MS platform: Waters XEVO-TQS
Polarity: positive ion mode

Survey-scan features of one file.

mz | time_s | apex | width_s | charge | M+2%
831.538 | 264 | 1.3e7 | 16 | - | -
685.347 | 264 | 1.3e7 | 16 | - | -
685.987 | 264 | 1.2e7 | 16 | - | -
164.786 | 264 | 1.1e7 | 16 | - | -
123.747 | 264 | 1.1e7 | 32 | - | -
833.202 | 264 | 1.1e7 | 19 | - | -
164.722 | 264 | 1.0e7 | 16 | - | -
165.042 | 264 | 1.0e7 | 32 | - | -
831.474 | 264 | 9.6e6 | 19 | - | -
267.538 | 264 | 9.6e6 | 13 | - | -
757.355 | 264 | 8.1e6 | 13 | - | -
457.727 | 289 | 2.5e7 | 174 | - | -
414.966 | 295 | 1.4e7 | 22 | - | -
415.094 | 295 | 1.1e7 | 22 | - | -
459.775 | 298 | 1.9e7 | 180 | - | -
144.747 | 298 | 1.3e7 | 57 | - | -
460.287 | 298 | 1.0e7 | 35 | - | -
348.903 | 298 | 9.7e6 | 19 | - | -
145.003 | 302 | 1.5e7 | 120 | - | -
460.159 | 302 | 1.0e7 | 35 | - | -
144.875 | 305 | 1.5e7 | 127 | - | -
487.813 | 305 | 1.4e7 | 76 | - | -
144.619 | 305 | 1.2e7 | 16 | - | -
180.599 | 305 | 1.1e7 | 63 | - | -
349.095 | 305 | 1.1e7 | 25 | - | -
349.287 | 305 | 9.3e6 | 16 | - | -
349.031 | 308 | 1.1e7 | 35 | - | -
334.756 | 308 | 1.1e7 | 70 | - | -
542.286 | 308 | 1.0e7 | 16 | - | -
180.983 | 311 | 1.6e7 | 155 | - | -
181.303 | 311 | 1.1e7 | 66 | - | -
610.265 | 311 | 1.1e7 | 32 | - | -
349.159 | 311 | 8.8e6 | 28 | - | -
487.557 | 314 | 2.6e7 | 183 | - | -
485.764 | 314 | 1.8e7 | 187 | - | -
180.791 | 314 | 1.5e7 | 123 | - | -
139.689 | 314 | 1.3e7 | 63 | - | -
180.663 | 314 | 1.2e7 | 104 | - | -
388.656 | 314 | 1.0e7 | 25 | - | -
460.095 | 314 | 1.0e7 | 19 | - | -
487.621 | 317 | 2.2e7 | 180 | - | -
799.151 | 317 | 1.1e7 | 76 | - | -
487.365 | 321 | 2.6e7 | 190 | - | -
178.678 | 321 | 2.0e7 | 161 | - | -
179.254 | 321 | 2.0e7 | 161 | - | -
181.047 | 321 | 1.6e7 | 161 | - | -
180.855 | 321 | 1.4e7 | 164 | - | -
181.239 | 321 | 1.4e7 | 117 | - | -
610.073 | 321 | 1.2e7 | 142 | - | -
798.511 | 321 | 9.6e6 | 35 | - | -
180.919 | 324 | 1.4e7 | 158 | - | -
139.817 | 327 | 1.5e7 | 92 | - | -
460.031 | 327 | 1.0e7 | 25 | - | -
181.111 | 330 | 1.7e7 | 158 | - | -
358.633 | 330 | 1.4e7 | 164 | - | -
139.881 | 330 | 1.3e7 | 82 | - | -
356.649 | 330 | 1.2e7 | 73 | - | -
359.146 | 330 | 1.1e7 | 57 | - | -
459.967 | 330 | 1.1e7 | 38 | - | -
798.831 | 330 | 1.0e7 | 85 | - | -
362.794 | 330 | 1.0e7 | 41 | - | -
459.839 | 333 | 1.5e7 | 161 | - | -
356.841 | 333 | 1.4e7 | 120 | - | -
139.753 | 333 | 1.3e7 | 66 | - | -
356.713 | 333 | 1.2e7 | 120 | - | -
798.575 | 333 | 1.1e7 | 44 | - | -
609.625 | 333 | 1.0e7 | 85 | - | -
799.215 | 333 | 9.4e6 | 32 | - | -
402.483 | 333 | 8.9e6 | 22 | - | -
356.457 | 333 | 8.6e6 | 28 | - | -
140.073 | 336 | 1.5e7 | 89 | - | -
139.945 | 336 | 1.3e7 | 82 | - | -
799.087 | 336 | 9.7e6 | 44 | - | -
609.561 | 336 | 9.6e6 | 47 | - | -
140.201 | 340 | 1.3e7 | 63 | - | -
359.594 | 340 | 1.2e7 | 82 | - | -
609.881 | 340 | 1.2e7 | 130 | - | -
610.137 | 340 | 1.1e7 | 136 | - | -
798.767 | 340 | 1.1e7 | 79 | - | -
357.097 | 340 | 1.1e7 | 60 | - | -
686.563 | 340 | 9.1e6 | 32 | - | -
799.023 | 343 | 9.5e6 | 54 | - | -
831.730 | 346 | 1.7e7 | 142 | - | -
832.690 | 346 | 1.4e7 | 136 | - | -
832.754 | 346 | 1.4e7 | 111 | - | -
270.290 | 346 | 1.3e7 | 149 | - | -
180.727 | 346 | 1.3e7 | 120 | - | -
388.656 | 346 | 9.6e6 | 28 | - | -
831.666 | 349 | 1.5e7 | 139 | - | -
388.528 | 349 | 1.5e7 | 183 | - | -
833.714 | 349 | 1.2e7 | 95 | - | -
609.753 | 349 | 1.2e7 | 60 | - | -
833.138 | 349 | 1.1e7 | 123 | - | -
609.689 | 349 | 1.1e7 | 60 | - | -
542.158 | 349 | 9.8e6 | 51 | - | -
542.094 | 349 | 9.4e6 | 38 | - | -
834.226 | 349 | 9.3e6 | 19 | - | -
356.585 | 352 | 1.3e7 | 70 | - | -
357.033 | 352 | 1.1e7 | 111 | - | -
666.208 | 352 | 8.8e6 | 35 | - | -
759.275 | 355 | 2.3e7 | 114 | - | -
362.666 | 355 | 2.0e7 | 206 | - | -
140.137 | 355 | 1.4e7 | 95 | - | -
387.824 | 355 | 1.4e7 | 177 | - | -
356.969 | 355 | 1.2e7 | 117 | - | -
541.966 | 355 | 9.1e6 | 28 | - | -
758.507 | 359 | 2.6e7 | 95 | - | -
179.190 | 359 | 2.1e7 | 161 | - | -
181.175 | 359 | 1.7e7 | 155 | - | -
832.498 | 359 | 1.5e7 | 101 | - | -
140.009 | 359 | 1.5e7 | 73 | - | -
833.394 | 359 | 1.3e7 | 85 | - | -
622.362 | 359 | 1.0e7 | 38 | - | -
542.478 | 359 | 9.8e6 | 51 | - | -
759.083 | 362 | 2.5e7 | 111 | - | -
758.699 | 362 | 2.5e7 | 104 | - | -
178.870 | 362 | 2.3e7 | 161 | - | -
833.522 | 362 | 1.1e7 | 89 | - | -
798.639 | 362 | 1.1e7 | 57 | - | -
685.347 | 365 | 1.7e7 | 114 | - | -
621.914 | 365 | 1.2e7 | 51 | - | -
401.971 | 365 | 1.1e7 | 38 | - | -
710.054 | 365 | 1.0e7 | 38 | - | -
267.538 | 368 | 2.2e7 | 114 | - | -
358.569 | 368 | 1.7e7 | 171 | - | -
362.730 | 368 | 1.6e7 | 174 | - | -
832.114 | 368 | 1.6e7 | 161 | - | -
358.697 | 368 | 1.6e7 | 164 | - | -
832.242 | 368 | 1.4e7 | 146 | - | -
356.521 | 368 | 1.1e7 | 76 | - | -
401.907 | 368 | 9.8e6 | 79 | - | -
758.955 | 371 | 2.5e7 | 104 | - | -
268.242 | 371 | 2.4e7 | 174 | - | -
178.806 | 371 | 2.0e7 | 161 | - | -
686.115 | 371 | 1.9e7 | 199 | - | -
685.923 | 371 | 1.8e7 | 111 | - | -
145.131 | 371 | 1.6e7 | 117 | - | -
358.890 | 371 | 1.6e7 | 114 | - | -
358.953 | 371 | 1.4e7 | 142 | - | -
356.777 | 371 | 1.4e7 | 114 | - | -
358.441 | 371 | 1.4e7 | 215 | - | -
359.082 | 371 | 1.4e7 | 117 | - | -
144.747 | 371 | 1.4e7 | 60 | - | -
144.683 | 371 | 1.3e7 | 108 | - | -
402.163 | 371 | 1.3e7 | 174 | - | -
833.202 | 371 | 1.2e7 | 95 | - | -
534.477 | 371 | 1.2e7 | 57 | - | -
834.034 | 371 | 1.2e7 | 101 | - | -
610.265 | 371 | 9.7e6 | 63 | - | -
758.891 | 374 | 2.6e7 | 108 | - | -
758.763 | 374 | 2.5e7 | 108 | - | -
267.474 | 374 | 1.7e7 | 114 | - | -
832.626 | 374 | 1.5e7 | 142 | - | -
359.018 | 374 | 1.4e7 | 149 | - | -
250.957 | 374 | 1.4e7 | 76 | - | -
144.811 | 374 | 1.4e7 | 130 | - | -
388.592 | 374 | 1.3e7 | 168 | - | -
761.259 | 374 | 1.2e7 | 32 | - | -
144.619 | 374 | 1.2e7 | 38 | - | -
761.131 | 374 | 1.2e7 | 70 | - | -
798.895 | 374 | 1.2e7 | 76 | - | -
685.859 | 378 | 1.7e7 | 108 | - | -
250.765 | 378 | 1.7e7 | 98 | - | -
760.427 | 378 | 1.6e7 | 187 | - | -
513.737 | 378 | 1.5e7 | 158 | - | -
250.701 | 378 | 1.4e7 | 54 | - | -
250.893 | 378 | 1.4e7 | 76 | - | -
145.195 | 378 | 1.4e7 | 120 | - | -
358.313 | 378 | 1.3e7 | 158 | - | -
610.201 | 378 | 1.2e7 | 108 | - | -
341.797 | 378 | 1.2e7 | 35 | - | -
686.499 | 378 | 9.7e6 | 73 | - | -
268.306 | 381 | 1.9e7 | 177 | - | -
358.825 | 381 | 1.6e7 | 152 | - | -
832.306 | 381 | 1.5e7 | 142 | - | -
252.941 | 381 | 1.5e7 | 73 | - | -
832.370 | 381 | 1.4e7 | 161 | - | -
761.003 | 381 | 1.3e7 | 82 | - | -
252.813 | 381 | 1.2e7 | 73 | - | -
833.778 | 381 | 1.2e7 | 92 | - | -
253.133 | 381 | 1.2e7 | 47 | - | -
542.414 | 381 | 1.1e7 | 89 | - | -
578.452 | 381 | 1.1e7 | 32 | - | -
516.298 | 381 | 1.0e7 | 41 | - | -
798.383 | 381 | 1.0e7 | 25 | - | -
267.602 | 384 | 2.4e7 | 117 | - | -
759.339 | 384 | 2.2e7 | 183 | - | -
831.858 | 384 | 1.9e7 | 142 | - | -
305.628 | 384 | 1.7e7 | 285 | - | -
358.761 | 384 | 1.6e7 | 155 | - | -
144.939 | 384 | 1.6e7 | 117 | - | -
832.818 | 384 | 1.4e7 | 117 | - | -
833.010 | 384 | 1.4e7 | 142 | - | -
832.562 | 384 | 1.4e7 | 136 | - | -
832.946 | 384 | 1.4e7 | 114 | - | -
686.371 | 384 | 1.3e7 | 82 | - | -
356.905 | 384 | 1.3e7 | 117 | - | -
760.619 | 384 | 1.2e7 | 85 | - | -
833.650 | 384 | 1.2e7 | 95 | - | -
252.685 | 384 | 1.1e7 | 47 | - | -
833.970 | 384 | 1.1e7 | 101 | - | -
341.733 | 384 | 1.1e7 | 32 | - | -
833.586 | 384 | 1.1e7 | 60 | - | -
758.827 | 387 | 2.6e7 | 108 | - | -
758.571 | 387 | 2.6e7 | 95 | - | -
758.379 | 387 | 2.5e7 | 95 | - | -
832.050 | 387 | 1.6e7 | 158 | - | -
760.491 | 387 | 1.5e7 | 98 | - | -
622.362 | 387 | 1.5e7 | 19 | - | -
833.074 | 387 | 1.4e7 | 104 | - | -
341.605 | 387 | 1.2e7 | 35 | - | -
459.903 | 387 | 1.1e7 | 51 | - | -
341.925 | 387 | 1.1e7 | 35 | - | -
831.474 | 387 | 1.1e7 | 82 | - | -
761.067 | 387 | 1.1e7 | 82 | - | -
834.162 | 387 | 1.0e7 | 41 | - | -
250.509 | 387 | 1.0e7 | 19 | - | -
758.251 | 390 | 2.5e7 | 101 | - | -
759.723 | 390 | 2.4e7 | 95 | - | -
759.211 | 390 | 2.3e7 | 111 | - | -
831.922 | 390 | 1.9e7 | 155 | - | -
685.667 | 390 | 1.8e7 | 174 | - | -
831.794 | 390 | 1.7e7 | 152 | - | -
145.067 | 390 | 1.6e7 | 120 | - | -
832.178 | 390 | 1.5e7 | 136 | - | -
757.355 | 390 | 1.5e7 | 92 | - | -
686.179 | 390 | 1.4e7 | 180 | - | -
831.602 | 390 | 1.4e7 | 108 | - | -
251.021 | 390 | 1.3e7 | 95 | - | -
833.330 | 390 | 1.3e7 | 98 | - | -
760.555 | 390 | 1.3e7 | 85 | - | -
622.234 | 390 | 1.2e7 | 66 | - | -
833.906 | 390 | 1.2e7 | 89 | - | -
267.410 | 390 | 1.1e7 | 101 | - | -
761.195 | 390 | 1.0e7 | 38 | - | -
834.098 | 390 | 1.0e7 | 38 | - | -
341.861 | 390 | 9.2e6 | 16 | - | -
758.635 | 393 | 2.5e7 | 104 | - | -
759.147 | 393 | 2.4e7 | 108 | - | -
758.315 | 393 | 2.4e7 | 108 | - | -
759.787 | 393 | 2.3e7 | 101 | - | -
759.851 | 393 | 2.2e7 | 104 | - | -
387.888 | 393 | 1.5e7 | 183 | - | -
832.882 | 393 | 1.5e7 | 139 | - | -
832.434 | 393 | 1.4e7 | 133 | - | -
760.683 | 393 | 1.3e7 | 66 | - | -
251.085 | 393 | 1.3e7 | 41 | - | -
686.307 | 393 | 1.3e7 | 149 | - | -
250.573 | 393 | 1.2e7 | 66 | - | -
239.818 | 393 | 1.1e7 | 76 | - | -
446.333 | 393 | 1.0e7 | 22 | - | -
445.885 | 393 | 9.7e6 | 32 | - | -
757.483 | 397 | 2.3e7 | 95 | - | -
685.603 | 397 | 1.6e7 | 174 | - | -
760.875 | 397 | 1.4e7 | 95 | - | -
683.362 | 397 | 1.1e7 | 89 | - | -
833.458 | 397 | 1.1e7 | 89 | - | -
621.978 | 397 | 1.1e7 | 73 | - | -
490.309 | 397 | 1.1e7 | 44 | - | -
686.819 | 397 | 9.7e6 | 25 | - | -
759.531 | 400 | 2.2e7 | 108 | - | -
759.403 | 400 | 2.1e7 | 111 | - | -
757.419 | 400 | 2.0e7 | 161 | - | -
178.742 | 400 | 1.9e7 | 161 | - | -
358.505 | 400 | 1.6e7 | 164 | - | -
686.243 | 400 | 1.4e7 | 183 | - | -
446.077 | 400 | 1.3e7 | 28 | - | -
402.291 | 400 | 1.3e7 | 256 | - | -
253.069 | 400 | 1.2e7 | 63 | - | -
490.117 | 400 | 1.2e7 | 63 | - | -
833.266 | 400 | 1.1e7 | 89 | - | -
334.756 | 400 | 1.1e7 | 25 | - | -
251.149 | 400 | 1.1e7 | 70 | - | -
490.245 | 400 | 1.1e7 | 57 | - | -
533.901 | 400 | 1.1e7 | 51 | - | -
542.350 | 400 | 1.0e7 | 82 | - | -
356.649 | 400 | 1.0e7 | 28 | - | -
178.550 | 400 | 1.0e7 | 63 | - | -
609.561 | 400 | 9.3e6 | 41 | - | -
831.986 | 403 | 1.8e7 | 161 | - | -
358.377 | 403 | 1.4e7 | 168 | - | -
303.644 | 406 | 1.7e7 | 240 | - | -
609.945 | 406 | 1.3e7 | 146 | - | -
359.594 | 406 | 1.3e7 | 35 | - | -
609.625 | 406 | 1.0e7 | 28 | - | -
163.249 | 409 | 2.6e7 | 22 | - | -
162.673 | 409 | 2.5e7 | 22 | - | -
274.772 | 409 | 2.0e7 | 19 | - | -
275.092 | 409 | 1.9e7 | 19 | - | -
162.545 | 409 | 1.9e7 | 19 | - | -
163.313 | 409 | 1.8e7 | 19 | - | -
274.708 | 409 | 1.6e7 | 19 | - | -
609.753 | 409 | 1.2e7 | 63 | - | -
297.050 | 409 | 1.0e7 | 19 | - | -
275.156 | 412 | 1.8e7 | 19 | - | -
274.964 | 412 | 1.8e7 | 19 | - | -
274.836 | 412 | 1.5e7 | 19 | - | -
274.644 | 412 | 1.2e7 | 19 | - | -
117.857 | 412 | 8.6e6 | 16 | - | -
305.692 | 416 | 1.0e7 | 66 | - | -
445.821 | 419 | 8.6e6 | 16 | - | -
326.113 | 419 | 7.5e6 | 16 | - | -
129.637 | 422 | 2.2e7 | 13 | - | -
148.396 | 422 | 2.2e7 | 13 | - | -
275.028 | 422 | 1.8e7 | 19 | - | -
274.900 | 422 | 1.6e7 | 19 | - | -
147.564 | 422 | 1.3e7 | 13 | - | -
147.628 | 425 | 2.3e7 | 13 | - | -
610.009 | 431 | 1.2e7 | 149 | - | -
750.954 | 431 | 1.2e7 | 28 | - | -
402.099 | 431 | 1.1e7 | 89 | - | -
326.433 | 431 | 8.6e6 | 25 | - | -
401.843 | 435 | 9.9e6 | 57 | - | -
362.794 | 435 | 9.5e6 | 35 | - | -
179.062 | 438 | 2.4e7 | 161 | - | -
178.934 | 438 | 2.3e7 | 161 | - | -
178.998 | 438 | 2.2e7 | 161 | - | -
178.614 | 438 | 1.5e7 | 161 | - | -
179.126 | 441 | 2.2e7 | 161 | - | -
181.239 | 441 | 1.2e7 | 25 | - | -
180.791 | 441 | 1.2e7 | 25 | - | -
179.318 | 444 | 1.6e7 | 161 | - | -
341.605 | 444 | 1.5e7 | 95 | - | -
341.477 | 444 | 1.4e7 | 111 | - | -
339.813 | 444 | 1.3e7 | 38 | - | -
161.777 | 444 | 1.3e7 | 38 | - | -
339.493 | 444 | 1.2e7 | 22 | - | -
162.033 | 444 | 1.2e7 | 41 | - | -
161.649 | 444 | 9.7e6 | 19 | - | -
341.861 | 447 | 1.7e7 | 101 | - | -
341.797 | 447 | 1.7e7 | 101 | - | -
341.669 | 447 | 1.7e7 | 85 | - | -
341.733 | 447 | 1.6e7 | 85 | - | -
341.349 | 447 | 1.2e7 | 41 | - | -
760.683 | 447 | 1.0e7 | 28 | - | -
341.541 | 450 | 1.6e7 | 89 | - | -
339.877 | 450 | 1.3e7 | 79 | - | -
339.941 | 450 | 1.2e7 | 38 | - | -
401.907 | 450 | 1.1e7 | 35 | - | -
339.685 | 450 | 1.1e7 | 38 | - | -
402.419 | 450 | 1.1e7 | 60 | - | -
760.619 | 450 | 9.5e6 | 28 | - | -
757.355 | 450 | 9.2e6 | 25 | - | -
251.021 | 454 | 2.3e7 | 123 | - | -
253.133 | 454 | 2.1e7 | 108 | - | -
252.813 | 454 | 2.0e7 | 123 | - | -
270.226 | 454 | 1.7e7 | 171 | - | -
252.557 | 454 | 1.6e7 | 117 | - | -
252.493 | 454 | 1.4e7 | 114 | - | -
162.161 | 454 | 1.1e7 | 38 | - | -
162.225 | 454 | 1.0e7 | 41 | - | -
666.528 | 454 | 9.9e6 | 25 | - | -
253.069 | 457 | 2.0e7 | 123 | - | -
250.445 | 457 | 1.3e7 | 111 | - | -
402.227 | 457 | 1.3e7 | 256 | - | -
161.969 | 457 | 1.1e7 | 51 | - | -
760.811 | 457 | 1.1e7 | 41 | - | -
401.971 | 460 | 1.2e7 | 142 | - | -
760.491 | 460 | 1.2e7 | 47 | - | -
402.355 | 460 | 1.1e7 | 237 | - | -
760.555 | 460 | 1.1e7 | 44 | - | -
760.875 | 460 | 1.0e7 | 28 | - | -
710.502 | 460 | 9.6e6 | 35 | - | -
253.005 | 463 | 2.2e7 | 120 | - | -
252.877 | 463 | 2.1e7 | 123 | - | -
250.573 | 463 | 2.1e7 | 123 | - | -
252.621 | 463 | 1.9e7 | 114 | - | -
251.149 | 463 | 1.8e7 | 120 | - | -
577.940 | 463 | 1.8e7 | 161 | - | -
251.213 | 463 | 1.7e7 | 114 | - | -
666.208 | 463 | 1.5e7 | 158 | - | -
342.053 | 463 | 1.3e7 | 104 | - | -
341.413 | 463 | 1.3e7 | 101 | - | -
751.082 | 463 | 1.1e7 | 76 | - | -
665.760 | 463 | 1.0e7 | 28 | - | -
709.798 | 463 | 1.0e7 | 66 | - | -
250.765 | 466 | 2.3e7 | 123 | - | -
250.957 | 466 | 2.3e7 | 123 | - | -
250.701 | 466 | 2.3e7 | 123 | - | -
250.829 | 466 | 2.2e7 | 127 | - | -
250.637 | 466 | 2.1e7 | 123 | - | -
252.685 | 466 | 1.9e7 | 120 | - | -
252.749 | 466 | 1.9e7 | 123 | - | -
490.181 | 466 | 1.8e7 | 139 | - | -
622.042 | 466 | 1.7e7 | 130 | - | -
253.197 | 466 | 1.6e7 | 108 | - | -
250.509 | 466 | 1.6e7 | 120 | - | -
341.925 | 466 | 1.5e7 | 111 | - | -
666.016 | 466 | 1.3e7 | 139 | - | -
339.749 | 466 | 1.3e7 | 63 | - | -
340.005 | 466 | 1.2e7 | 70 | - | -
710.438 | 466 | 1.1e7 | 142 | - | -
250.893 | 469 | 2.3e7 | 127 | - | -
252.941 | 469 | 2.1e7 | 127 | - | -
622.426 | 469 | 1.6e7 | 127 | - | -
666.080 | 469 | 1.5e7 | 165 | - | -
341.989 | 469 | 1.4e7 | 104 | - | -
339.557 | 469 | 1.2e7 | 13 | - | -
253.261 | 469 | 1.1e7 | 22 | - | -
754.154 | 469 | 1.1e7 | 89 | - | -
